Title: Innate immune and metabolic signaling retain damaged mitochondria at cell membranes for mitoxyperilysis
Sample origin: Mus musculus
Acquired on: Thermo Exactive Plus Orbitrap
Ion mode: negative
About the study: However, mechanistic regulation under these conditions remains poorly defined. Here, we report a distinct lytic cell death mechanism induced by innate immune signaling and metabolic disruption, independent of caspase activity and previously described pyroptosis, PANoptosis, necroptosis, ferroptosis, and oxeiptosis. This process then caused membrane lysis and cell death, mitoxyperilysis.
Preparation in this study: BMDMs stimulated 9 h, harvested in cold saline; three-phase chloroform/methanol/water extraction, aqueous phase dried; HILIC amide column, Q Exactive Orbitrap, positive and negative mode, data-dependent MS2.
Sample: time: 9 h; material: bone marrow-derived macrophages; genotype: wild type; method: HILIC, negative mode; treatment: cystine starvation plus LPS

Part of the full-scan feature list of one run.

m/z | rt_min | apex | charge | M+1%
423.0278 | 18.55 | 1.3e5 | - | -
691.0216 | 18.55 | 1.2e5 | - | -
504.9956 | 18.55 | 7.5e4 | - | -
614.0483 | 18.55 | 7.2e4 | - | -
149.9446 | 18.55 | 6.2e4 | - | -
259.0220 | 18.58 | 7.5e5 | - | -
527.0126 | 18.58 | 2.0e5 | - | -
445.0105 | 18.58 | 1.7e5 | - | -
237.0353 | 18.58 | 5.5e4 | - | -
467.0348 | 18.62 | 5.4e5 | - | -
275.0881 | 18.62 | 2.1e5 | - | -
341.0255 | 18.62 | 1.7e5 | - | -
140.9831 | 18.62 | 1.6e5 | - | -
146.0247 | 18.62 | 6.9e4 | - | -
649.0102 | 18.62 | 5.9e4 | - | -
744.0151 | 18.66 | 2.2e5 | - | -
132.8678 | 18.66 | 1.8e5 | - | -
693.9968 | 18.66 | 1.6e5 | - | -
97.1460 | 18.66 | 4.3e4 | - | -
188.0677 | 18.70 | 6.0e5 | - | -
785.0189 | 18.70 | 2.5e5 | 2 | 62
270.0702 | 18.70 | 2.5e5 | - | -
480.9846 | 18.70 | 1.8e5 | - | -
882.0557 | 18.70 | 1.6e5 | - | -
642.9918 | 18.70 | 1.1e5 | - | -
528.0650 | 18.70 | 6.9e4 | - | -
131.0463 | 18.70 | 6.9e4 | - | -
140.7968 | 18.70 | 5.5e4 | - | -
140.9993 | 18.74 | 4.6e5 | - | -
141.0343 | 18.74 | 4.1e5 | - | -
261.0724 | 18.74 | 2.4e5 | - | -
797.5464 | 18.74 | 2.2e5 | - | -
156.9122 | 18.74 | 1.5e5 | - | -
386.9435 | 18.74 | 1.1e5 | - | -
304.9661 | 18.74 | 6.1e4 | - | -
387.1038 | 18.74 | 5.9e4 | - | -
611.9921 | 18.78 | 1.4e5 | - | -
140.9920 | 18.78 | 1.2e5 | - | -
490.1754 | 18.82 | 1.5e5 | - | -
292.0101 | 18.82 | 1.4e5 | - | -
724.9955 | 18.82 | 9.6e4 | - | -
572.1789 | 18.82 | 5.6e4 | - | -
319.0944 | 18.82 | 5.5e4 | - | -
326.1694 | 18.86 | 4.4e5 | - | -
82.0030 | 18.86 | 4.3e5 | - | -
244.1664 | 18.86 | 3.1e5 | - | -
141.0003 | 18.86 | 2.8e5 | - | -
408.1728 | 18.86 | 1.8e5 | - | -
141.0454 | 18.86 | 1.2e5 | - | -
702.0281 | 18.86 | 1.1e5 | - | -
479.9877 | 18.86 | 1.1e5 | - | -
140.9873 | 18.86 | 1.0e5 | - | -
93.0344 | 18.86 | 3.0e4 | - | -
341.1465 | 18.90 | 5.2e5 | - | -
423.1495 | 18.90 | 3.6e5 | - | -
99.0063 | 18.90 | 2.3e5 | - | -
587.1553 | 18.90 | 1.4e5 | - | -
477.9871 | 18.90 | 1.3e5 | - | -
342.9785 | 18.90 | 1.3e5 | - | -
492.9895 | 18.90 | 1.2e5 | - | -
614.0478 | 18.90 | 1.1e5 | - | -
751.1655 | 18.90 | 6.6e4 | - | -
130.0873 | 18.90 | 5.4e4 | - | -
366.1283 | 18.90 | 5.4e4 | - | -
116.9285 | 18.90 | 5.2e4 | - | -
300.0007 | 18.94 | 2.7e5 | - | -
669.1597 | 18.94 | 1.8e5 | - | -
505.1522 | 18.94 | 1.6e5 | - | -
656.9973 | 18.94 | 1.6e5 | - | -
529.9873 | 18.94 | 1.5e5 | - | -
827.0218 | 18.94 | 1.5e5 | - | -
776.0013 | 18.94 | 1.1e5 | - | -
141.2372 | 18.94 | 6.0e4 | - | -
316.9786 | 18.94 | 5.4e4 | - | -
61.0175 | 18.98 | 8.5e5 | - | -
318.5115 | 18.98 | 8.4e5 | - | -
329.5025 | 18.98 | 3.3e5 | - | -
739.0015 | 18.98 | 1.7e5 | - | -
574.9934 | 18.98 | 1.2e5 | - | -
140.9928 | 18.98 | 1.2e5 | - | -
140.9830 | 18.98 | 1.1e5 | - | -
113.0244 | 18.98 | 5.6e4 | - | -
140.9804 | 18.98 | 5.2e4 | - | -
144.0245 | 19.02 | 1.8e5 | - | -
236.0773 | 19.02 | 1.5e5 | - | -
318.0805 | 19.02 | 1.3e5 | - | -
825.9805 | 19.02 | 1.2e5 | - | -
140.9762 | 19.02 | 4.1e4 | - | -
341.1089 | 19.05 | 2.5e5 | - | -
140.9728 | 19.05 | 1.9e5 | - | -
560.9879 | 19.05 | 1.9e5 | - | -
635.1279 | 19.05 | 1.8e5 | - | -
134.8649 | 19.05 | 1.7e5 | - | -
321.1301 | 19.05 | 1.4e5 | - | -
141.0509 | 19.05 | 1.3e5 | - | -
180.9567 | 19.05 | 1.0e5 | - | -
482.9797 | 19.05 | 1.0e5 | - | -
221.0665 | 19.05 | 1.0e5 | - | -
211.0836 | 19.05 | 9.2e4 | - | -
201.0201 | 19.05 | 4.4e4 | - | -
305.0795 | 19.05 | 3.8e4 | - | -
78.9587 | 19.09 | 5.5e5 | - | -
82.0030 | 19.09 | 2.9e5 | - | -
471.1205 | 19.09 | 2.9e5 | - | -
141.0610 | 19.09 | 2.1e5 | - | -
553.1224 | 19.09 | 1.7e5 | - | -
329.0964 | 19.09 | 1.3e5 | - | -
140.9836 | 19.09 | 7.3e4 | - | -
274.1516 | 19.13 | 2.4e5 | - | -
87.0085 | 19.13 | 8.3e4 | - | -
99.0451 | 19.13 | 4.0e4 | - | -
141.0343 | 19.17 | 3.3e5 | - | -
741.0730 | 19.17 | 2.3e5 | 3 | 147
284.1248 | 19.17 | 1.7e5 | - | -
356.1548 | 19.17 | 1.2e5 | - | -
768.2189 | 19.17 | 1.1e5 | - | -
448.0039 | 19.17 | 9.8e4 | - | -
233.9779 | 19.17 | 8.4e4 | - | -
749.0710 | 19.17 | 7.7e4 | - | -
347.0110 | 19.17 | 7.4e4 | - | -
629.1297 | 19.17 | 4.0e4 | - | -
221.0306 | 19.17 | 3.3e4 | - | -
604.2093 | 19.21 | 8.4e5 | 1 | 30
544.1871 | 19.21 | 4.2e5 | - | -
525.1426 | 19.21 | 3.9e5 | 1 | 24
425.1299 | 19.21 | 3.7e5 | - | -
383.1196 | 19.21 | 2.9e5 | - | -
396.9813 | 19.21 | 2.8e5 | - | -
686.2150 | 19.21 | 2.7e5 | - | -
547.1243 | 19.21 | 2.4e5 | - | -
465.1224 | 19.21 | 1.8e5 | - | -
580.1652 | 19.21 | 1.8e5 | - | -
124.0015 | 19.21 | 1.5e5 | - | -
607.1469 | 19.21 | 1.4e5 | - | -
141.0371 | 19.21 | 1.2e5 | - | -
689.1519 | 19.21 | 9.4e4 | - | -
140.9874 | 19.21 | 6.1e4 | - | -
185.0818 | 19.21 | 3.9e4 | - | -
438.1579 | 19.21 | 3.8e4 | - | -
308.0984 | 19.21 | 2.6e4 | - | -
225.0992 | 19.25 | 4.8e5 | - | -
233.1545 | 19.25 | 1.4e5 | - | -
307.1020 | 19.25 | 1.2e5 | - | -
410.9871 | 19.25 | 1.1e5 | - | -
369.0219 | 19.25 | 8.7e4 | - | -
422.9370 | 19.25 | 7.8e4 | - | -
141.0531 | 19.25 | 7.5e4 | - | -
516.0118 | 19.25 | 7.2e4 | - | -
141.0431 | 19.25 | 7.2e4 | - | -
488.0171 | 19.25 | 4.2e4 | - | -
88.0402 | 19.25 | 3.7e4 | - | -
570.1858 | 19.29 | 2.2e5 | 2 | 38
263.0121 | 19.29 | 1.3e5 | - | -
422.9194 | 19.29 | 1.1e5 | - | -
101.0243 | 19.29 | 9.6e4 | - | -
482.7559 | 19.29 | 8.8e4 | - | -
386.0209 | 19.29 | 8.0e4 | - | -
395.9846 | 19.29 | 7.6e4 | - | -
211.0611 | 19.29 | 7.3e4 | - | -
748.9551 | 19.29 | 4.1e4 | - | -
140.9996 | 19.33 | 2.5e5 | - | -
340.0154 | 19.33 | 2.2e5 | - | -
141.0350 | 19.33 | 2.0e5 | - | -
236.9710 | 19.33 | 1.5e5 | - | -
140.9999 | 19.33 | 1.4e5 | - | -
427.0185 | 19.33 | 1.3e5 | - | -
509.0212 | 19.33 | 1.2e5 | - | -
574.9935 | 19.33 | 1.1e5 | - | -
398.9820 | 19.33 | 1.1e5 | - | -
340.9341 | 19.33 | 9.3e4 | - | -
434.0088 | 19.33 | 8.1e4 | - | -
793.9770 | 19.33 | 7.8e4 | - | -
690.9129 | 19.33 | 7.8e4 | - | -
141.0511 | 19.33 | 7.4e4 | - | -
403.0001 | 19.33 | 7.3e4 | - | -
562.9886 | 19.33 | 7.2e4 | - | -
532.0429 | 19.33 | 6.9e4 | - | -
586.0249 | 19.33 | 6.0e4 | - | -
225.0268 | 19.33 | 5.3e4 | - | -
320.9968 | 19.33 | 3.2e4 | - | -
654.0132 | 19.37 | 6.6e5 | 1 | 18
736.0170 | 19.37 | 5.1e5 | 1 | 19
234.9756 | 19.37 | 3.8e5 | - | -
818.0210 | 19.37 | 3.6e5 | 1 | 28
287.1471 | 19.37 | 2.3e5 | - | -
283.9610 | 19.37 | 1.7e5 | - | -
318.0334 | 19.37 | 1.6e5 | - | -
181.0094 | 19.37 | 1.2e5 | - | -
141.0639 | 19.37 | 9.1e4 | - | -
711.9733 | 19.37 | 8.8e4 | - | -
283.2640 | 19.37 | 8.5e4 | - | -
502.9427 | 19.37 | 8.3e4 | - | -
446.0632 | 19.37 | 7.5e4 | - | -
342.8951 | 19.37 | 7.5e4 | - | -
316.9788 | 19.37 | 7.2e4 | - | -
303.9343 | 19.37 | 7.1e4 | - | -
451.0242 | 19.37 | 6.8e4 | - | -
261.9788 | 19.37 | 3.4e4 | - | -
360.5678 | 19.41 | 4.1e5 | - | -
662.1228 | 19.41 | 3.4e5 | - | -
236.0303 | 19.41 | 3.4e5 | - | -
328.1488 | 19.41 | 3.0e5 | - | -
482.2541 | 19.41 | 1.2e5 | - | -
504.9219 | 19.41 | 1.1e5 | - | -
442.0168 | 19.41 | 9.5e4 | - | -
280.1033 | 19.41 | 6.1e4 | - | -
574.1585 | 19.41 | 5.9e4 | - | -
364.0603 | 19.41 | 5.4e4 | - | -
713.9524 | 19.41 | 4.7e4 | - | -
506.9007 | 19.41 | 3.1e4 | - | -
668.0286 | 19.41 | 3.0e4 | - | -
171.0665 | 19.41 | 2.9e4 | - | -
154.0275 | 19.45 | 4.3e5 | - | -
246.1456 | 19.45 | 3.2e5 | 1 | 10
410.1520 | 19.45 | 2.1e5 | - | -
383.9582 | 19.45 | 1.9e5 | - | -
422.0184 | 19.45 | 1.7e5 | - | -
492.1543 | 19.45 | 1.1e5 | - | -
504.0209 | 19.45 | 1.0e5 | - | -
547.9637 | 19.45 | 9.5e4 | - | -
141.0402 | 19.45 | 9.4e4 | - | -
549.9429 | 19.45 | 9.4e4 | - | -
631.9481 | 19.45 | 6.5e4 | - | -
724.9966 | 19.45 | 5.7e4 | - | -
666.9510 | 19.45 | 5.3e4 | - | -
354.0310 | 19.45 | 5.2e4 | - | -
140.7969 | 19.45 | 5.0e4 | - | -
242.9649 | 19.49 | 1.9e5 | - | -
428.0589 | 19.49 | 1.5e5 | - | -
465.9613 | 19.49 | 1.4e5 | - | -
160.9621 | 19.49 | 1.2e5 | - | -
775.6232 | 19.49 | 1.1e5 | 2 | 49
363.9557 | 19.49 | 9.4e4 | - | -
629.9688 | 19.49 | 9.2e4 | - | -
144.0245 | 19.49 | 7.6e4 | - | -
267.0904 | 19.49 | 7.0e4 | - | -
410.0074 | 19.49 | 3.3e4 | - | -
284.9618 | 19.49 | 3.0e4 | - | -
345.0168 | 19.53 | 8.0e5 | 2 | 29
368.0522 | 19.53 | 7.9e5 | - | -
759.0972 | 19.53 | 7.9e5 | - | -
689.0488 | 19.53 | 5.6e5 | 1 | 27
326.0427 | 19.53 | 4.6e5 | - | -
317.0574 | 19.53 | 3.7e5 | - | -
355.0103 | 19.53 | 3.3e5 | - | -
344.5212 | 19.53 | 3.1e5 | - | -
841.1012 | 19.53 | 3.1e5 | - | -
334.5278 | 19.53 | 3.0e5 | - | -
304.0605 | 19.53 | 2.6e5 | - | -
328.0484 | 19.53 | 2.6e5 | - | -
272.0884 | 19.53 | 2.6e5 | - | -
266.0878 | 19.53 | 2.1e5 | - | -
328.0584 | 19.53 | 2.0e5 | - | -
356.0080 | 19.53 | 2.0e5 | - | -
711.0302 | 19.53 | 1.7e5 | - | -
361.9964 | 19.53 | 1.7e5 | - | -
285.1315 | 19.53 | 1.6e5 | - | -
853.0565 | 19.53 | 1.1e5 | - | -
279.9734 | 19.53 | 1.0e5 | - | -
128.0353 | 19.53 | 9.8e4 | - | -
620.4957 | 19.53 | 9.0e4 | - | -
385.0159 | 19.53 | 8.6e4 | - | -
363.9916 | 19.53 | 8.4e4 | - | -
467.9406 | 19.53 | 8.4e4 | - | -
250.0459 | 19.53 | 7.5e4 | - | -
396.0116 | 19.53 | 7.1e4 | - | -
428.9796 | 19.53 | 7.0e4 | - | -
313.9814 | 19.53 | 6.8e4 | - | -
342.9131 | 19.53 | 6.3e4 | - | -
141.0418 | 19.53 | 6.1e4 | - | -
311.0146 | 19.53 | 5.8e4 | - | -
815.0157 | 19.53 | 4.3e4 | - | -
363.0071 | 19.53 | 3.0e4 | - | -
333.5302 | 19.57 | 6.5e5 | - | -
243.9965 | 19.57 | 4.6e5 | - | -
667.0651 | 19.57 | 3.3e5 | 1 | 22
335.0243 | 19.57 | 2.4e5 | - | -
346.0154 | 19.57 | 1.8e5 | - | -
426.1614 | 19.57 | 1.6e5 | - | -
141.0618 | 19.57 | 1.4e5 | - | -
771.0526 | 19.57 | 1.2e5 | - | -
713.0253 | 19.57 | 1.0e5 | - | -
406.9978 | 19.57 | 6.7e4 | - | -
485.6670 | 19.61 | 5.8e5 | - | -
391.1470 | 19.61 | 3.4e5 | - | -
301.9553 | 19.61 | 2.3e5 | - | -
340.9161 | 19.61 | 1.7e5 | - | -
385.9376 | 19.61 | 1.1e5 | - | -
338.9371 | 19.61 | 1.1e5 | - | -
259.1409 | 19.61 | 9.7e4 | - | -
260.9100 | 19.61 | 8.3e4 | - | -
311.9840 | 19.61 | 7.3e4 | - | -
319.0945 | 19.61 | 6.3e4 | - | -
504.9399 | 19.61 | 5.4e4 | - | -
846.7961 | 19.65 | 3.3e5 | 2 | 72
756.7619 | 19.65 | 2.2e5 | - | -
342.1393 | 19.65 | 1.9e5 | - | -
756.5615 | 19.65 | 1.4e5 | - | -
807.2608 | 19.65 | 1.2e5 | - | -
424.1425 | 19.65 | 8.5e4 | - | -
303.9524 | 19.65 | 8.3e4 | - | -
385.9556 | 19.65 | 7.1e4 | - | -
136.8632 | 19.65 | 7.0e4 | - | -
506.1449 | 19.65 | 6.1e4 | - | -
103.9567 | 19.65 | 5.3e4 | - | -
592.9862 | 19.65 | 5.2e4 | - | -
205.1596 | 19.65 | 4.8e4 | - | -
260.1361 | 19.69 | 6.5e5 | - | -
314.9783 | 19.69 | 3.0e5 | - | -
757.1618 | 19.69 | 1.6e5 | - | -
630.6321 | 19.69 | 1.3e5 | - | -
303.0126 | 19.69 | 1.1e5 | - | -
141.0002 | 19.69 | 1.0e5 | - | -
156.9253 | 19.69 | 5.8e4 | - | -
248.9865 | 19.69 | 5.4e4 | - | -
112.9225 | 19.69 | 4.6e4 | - | -
128.0046 | 19.69 | 4.3e4 | - | -
467.9587 | 19.69 | 4.2e4 | - | -
646.2211 | 19.73 | 4.3e5 | 1 | 31
783.2477 | 19.73 | 2.9e5 | 1 | 36
258.9129 | 19.73 | 2.2e5 | - | -
586.1988 | 19.73 | 2.1e5 | - | -
628.2109 | 19.73 | 1.6e5 | - | -
829.2734 | 19.73 | 1.5e5 | - | -
341.9737 | 19.73 | 1.2e5 | - | -
420.9399 | 19.73 | 9.4e4 | - | -
608.1800 | 19.73 | 9.4e4 | - | -
728.2247 | 19.73 | 6.1e4 | - | -
256.9340 | 19.73 | 5.7e4 | - | -
510.9822 | 19.73 | 4.8e4 | - | -
141.0554 | 19.73 | 4.7e4 | - | -
96.0090 | 19.73 | 3.8e4 | - | -
133.0142 | 19.73 | 3.0e4 | - | -
447.0623 | 19.77 | 5.6e5 | - | -
259.9703 | 19.77 | 1.6e5 | - | -
504.9771 | 19.77 | 1.5e5 | - | -
239.9963 | 19.77 | 1.2e5 | - | -
526.9590 | 19.77 | 1.1e5 | - | -
606.9669 | 19.77 | 9.5e4 | - | -
201.0202 | 19.77 | 7.3e4 | - | -
93.0345 | 19.77 | 5.1e4 | - | -
141.0639 | 19.77 | 4.1e4 | - | -
140.9875 | 19.77 | 4.0e4 | - | -
729.2594 | 19.77 | 3.8e4 | - | -
480.9998 | 19.81 | 9.1e5 | 1 | 13
274.1517 | 19.81 | 7.0e5 | 1 | 12
502.9817 | 19.81 | 4.0e5 | - | -
356.1548 | 19.81 | 2.2e5 | - | -
524.9633 | 19.81 | 2.1e5 | - | -
347.0591 | 19.81 | 6.3e4 | - | -
240.9940 | 19.81 | 5.9e4 | - | -
120.0125 | 19.81 | 5.3e4 | - | -
434.0091 | 19.81 | 4.5e4 | - | -
256.2360 | 19.81 | 3.8e4 | - | -
242.1031 | 19.81 | 3.6e4 | - | -
348.9658 | 19.81 | 3.6e4 | - | -
478.1393 | 19.85 | 1.1e5 | - | -
484.9926 | 19.85 | 6.3e4 | - | -
383.1659 | 19.85 | 4.7e4 | - | -
481.2464 | 19.85 | 3.5e4 | - | -
166.0509 | 19.85 | 3.1e4 | - | -
314.1332 | 19.89 | 7.1e5 | 1 | 10
396.1362 | 19.89 | 2.1e5 | - | -
301.1626 | 19.89 | 1.8e5 | - | -
701.7381 | 19.89 | 1.2e5 | - | -
324.1289 | 19.89 | 1.1e5 | - | -
326.1443 | 19.89 | 9.7e4 | - | -
560.1431 | 19.89 | 5.2e4 | - | -
480.9849 | 19.89 | 4.0e4 | - | -
236.9311 | 19.89 | 3.1e4 | - | -
340.0503 | 19.89 | 2.8e4 | - | -
302.1468 | 19.93 | 4.1e5 | - | -
244.1413 | 19.93 | 2.2e5 | - | -
651.2128 | 19.93 | 2.1e5 | 2 | 92
510.0704 | 19.93 | 1.7e5 | - | -
592.0741 | 19.93 | 1.2e5 | - | -
171.0275 | 19.93 | 1.2e5 | - | -
301.0514 | 19.93 | 7.5e4 | - | -
197.0931 | 19.93 | 6.2e4 | - | -
674.0797 | 19.93 | 6.1e4 | - | -
215.0513 | 19.93 | 5.3e4 | - | -
136.9671 | 19.93 | 4.7e4 | - | -
406.1320 | 19.93 | 4.6e4 | - | -
540.1742 | 19.97 | 5.4e5 | 2 | 35
590.1823 | 19.97 | 3.8e5 | 2 | 52
428.0678 | 19.97 | 3.5e5 | 1 | 11
486.6932 | 19.97 | 2.9e5 | - | -
134.8661 | 19.97 | 2.7e5 | - | -
562.1868 | 19.97 | 2.4e5 | 1 | 21
346.0644 | 19.97 | 1.9e5 | - | -
324.0827 | 19.97 | 1.6e5 | - | -
406.0860 | 19.97 | 1.6e5 | - | -
221.0306 | 19.97 | 1.3e5 | - | -
560.1712 | 19.97 | 1.2e5 | - | -
835.2866 | 19.97 | 1.1e5 | - | -
584.1689 | 19.97 | 8.4e4 | - | -
644.1908 | 19.97 | 6.4e4 | - | -
182.0435 | 19.97 | 5.1e4 | - | -
368.9944 | 19.97 | 4.5e4 | - | -
486.0263 | 19.97 | 4.5e4 | - | -
